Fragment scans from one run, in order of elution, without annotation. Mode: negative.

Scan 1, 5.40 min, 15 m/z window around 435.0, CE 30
ion 118.96: 8
ion 146.96: 94
ion 148.96: 2
ion 174.95: 100
ion 175.96: 5
ion 178.95: 3
ion 220.93: 3
ion 248.92: 2
ion 264.90: 3
ion 304.91: 20
ion 382.86: 6
ion 400.87: 2
ion 410.85: 2
ion 434.87: 3

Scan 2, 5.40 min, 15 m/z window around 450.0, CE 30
ion 57.03: 6
ion 74.02: 84
ion 87.01: 7
ion 102.99: 6
ion 118.96: 28
ion 130.98: 17
ion 132.98: 11
ion 136.93: 6
ion 146.96: 100
ion 160.98: 12
ion 174.95: 52
ion 188.97: 7
ion 199.17: 7
ion 236.91: 15
ion 261.68: 4
ion 264.90: 24
ion 278.92: 4
ion 297.10: 5
ion 299.12: 6
ion 301.13: 4
ion 310.87: 8
ion 325.19: 6
ion 326.90: 8
ion 329.13: 8
ion 338.87: 10
ion 346.88: 5
ion 354.86: 9
ion 356.88: 5
ion 366.86: 12
ion 382.86: 13
ion 389.26: 8
ion 410.85: 8
ion 424.87: 6
ion 431.09: 9
ion 448.31: 45
ion 449.31: 16

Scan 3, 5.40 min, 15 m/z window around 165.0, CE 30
ion 68.99: 98
ion 86.99: 5
ion 90.97: 9
ion 102.99: 60
ion 103.99: 8
ion 104.99: 38
ion 108.94: 4
ion 118.96: 93
ion 122.96: 2
ion 130.98: 64
ion 131.98: 11
ion 132.98: 100
ion 133.98: 2
ion 136.93: 21
ion 136.97: 2
ion 138.93: 8
ion 146.96: 36
ion 149.01: 6
ion 160.98: 4
ion 161.02: 3

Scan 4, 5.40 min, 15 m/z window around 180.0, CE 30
ion 118.96: 59
ion 122.96: 2
ion 146.96: 100
ion 147.96: 3
ion 150.95: 3
ion 174.96: 6

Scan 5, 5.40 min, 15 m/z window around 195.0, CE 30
ion 61.99: 100
ion 66.44: 64
ion 69.30: 62
ion 79.90: 74
ion 90.88: 68
ion 93.04: 71
ion 112.78: 85
ion 125.10: 75
ion 160.91: 68
ion 160.98: 83
ion 161.26: 72

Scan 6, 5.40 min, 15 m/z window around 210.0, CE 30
ion 57.03: 5
ion 59.01: 3
ion 73.03: 3
ion 87.01: 3
ion 93.03: 3
ion 118.96: 7
ion 120.95: 3
ion 132.98: 3
ion 134.96: 9
ion 143.05: 2
ion 144.01: 41
ion 144.96: 5
ion 146.96: 3
ion 152.97: 18
ion 160.98: 4
ion 162.95: 10
ion 168.96: 5
ion 171.02: 5
ion 171.10: 4
ion 172.00: 4
ion 172.96: 5
ion 174.99: 3
ion 176.95: 2
ion 180.96: 100
ion 181.97: 17
ion 182.96: 21
ion 182.98: 6
ion 185.01: 3
ion 188.97: 5
ion 197.99: 26
ion 204.03: 20
ion 205.03: 5
ion 207.01: 11
ion 207.14: 5
ion 208.96: 7
ion 209.96: 3

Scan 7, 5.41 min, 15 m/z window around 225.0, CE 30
ion 57.03: 4
ion 73.03: 4
ion 74.99: 7
ion 93.00: 6
ion 94.98: 4
ion 102.99: 8
ion 118.96: 7
ion 130.98: 25
ion 132.98: 9
ion 146.96: 8
ion 148.98: 5
ion 149.01: 5
ion 158.98: 15
ion 160.98: 6
ion 166.98: 16
ion 168.95: 6
ion 170.94: 4
ion 178.93: 33
ion 180.96: 26
ion 181.97: 6
ion 182.96: 6
ion 188.97: 10
ion 194.98: 34
ion 195.98: 7
ion 196.94: 100
ion 196.99: 9
ion 197.94: 5
ion 198.94: 9
ion 202.99: 4
ion 219.17: 23
ion 220.18: 4
ion 223.03: 39
ion 224.03: 8
ion 224.94: 11
ion 225.02: 4
ion 225.19: 9

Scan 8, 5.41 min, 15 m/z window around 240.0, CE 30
ion 59.01: 10
ion 74.99: 7
ion 87.01: 23
ion 89.01: 7
ion 91.02: 9
ion 102.99: 75
ion 104.98: 12
ion 109.00: 6
ion 117.00: 8
ion 118.96: 20
ion 120.95: 10
ion 130.98: 96
ion 131.98: 9
ion 132.98: 14
ion 146.96: 100
ion 158.98: 26
ion 160.98: 14
ion 168.95: 9
ion 174.95: 71
ion 176.96: 12
ion 178.93: 23
ion 188.97: 43
ion 189.98: 10
ion 190.97: 21
ion 192.95: 9
ion 196.94: 96
ion 204.95: 16
ion 210.96: 54
ion 212.96: 7
ion 216.97: 89
ion 217.97: 27
ion 218.97: 35
ion 223.03: 54
ion 224.03: 12
ion 232.95: 7
ion 238.95: 12

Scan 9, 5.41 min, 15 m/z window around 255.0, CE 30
ion 74.99: 7
ion 89.01: 9
ion 102.99: 77
ion 103.99: 11
ion 104.98: 11
ion 117.00: 38
ion 118.00: 5
ion 118.96: 8
ion 119.00: 6
ion 120.95: 15
ion 122.95: 7
ion 130.98: 100
ion 131.98: 12
ion 132.98: 19
ion 145.00: 7
ion 146.96: 31
ion 148.95: 6
ion 158.98: 21
ion 160.98: 9
ion 174.95: 19
ion 174.99: 8
ion 176.96: 7
ion 188.97: 17
ion 190.97: 7
ion 202.99: 11
ion 204.95: 12
ion 204.99: 5
ion 214.99: 10
ion 216.97: 7
ion 220.93: 7
ion 230.98: 20
ion 231.99: 5
ion 232.95: 23
ion 232.98: 5
ion 233.95: 5
ion 255.23: 26

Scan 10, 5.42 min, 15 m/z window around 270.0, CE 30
ion 61.99: 8
ion 86.99: 5
ion 89.01: 4
ion 96.96: 7
ion 102.99: 32
ion 103.99: 4
ion 104.98: 6
ion 114.99: 7
ion 117.00: 12
ion 118.96: 33
ion 120.95: 5
ion 121.03: 10
ion 122.95: 4
ion 127.11: 13
ion 130.98: 100
ion 131.98: 13
ion 132.98: 33
ion 134.04: 21
ion 136.93: 3
ion 145.00: 3
ion 146.96: 100
ion 147.97: 4
ion 158.98: 54
ion 159.98: 9
ion 160.98: 22
ion 164.94: 3
ion 174.95: 60
ion 192.93: 8
ion 206.95: 3
ion 218.97: 3
ion 220.93: 19
ion 234.94: 6
ion 246.96: 5
ion 248.92: 21
ion 265.15: 4
ion 269.21: 3

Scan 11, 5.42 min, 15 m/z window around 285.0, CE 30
ion 61.99: 3
ion 102.99: 11
ion 104.99: 2
ion 114.99: 3
ion 118.96: 18
ion 130.98: 47
ion 131.98: 6
ion 132.98: 18
ion 136.93: 3
ion 146.96: 100
ion 147.96: 3
ion 158.98: 29
ion 159.98: 4
ion 160.98: 12
ion 164.93: 3
ion 174.96: 96
ion 220.93: 3
ion 248.92: 5
ion 276.92: 7
ion 283.26: 5

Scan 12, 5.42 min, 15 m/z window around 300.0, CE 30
ion 118.96: 14
ion 146.96: 100
ion 147.96: 3
ion 174.95: 76
ion 175.96: 3
ion 284.03: 5
ion 297.24: 3

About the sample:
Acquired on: Thermo Q Exactive Orbitrap
Material: small molecule standard mixes
Method: negative ion mode, C18 reversed phase
Run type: standard
Run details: sample source: standards (STD); pulldowngroup: standards
Project: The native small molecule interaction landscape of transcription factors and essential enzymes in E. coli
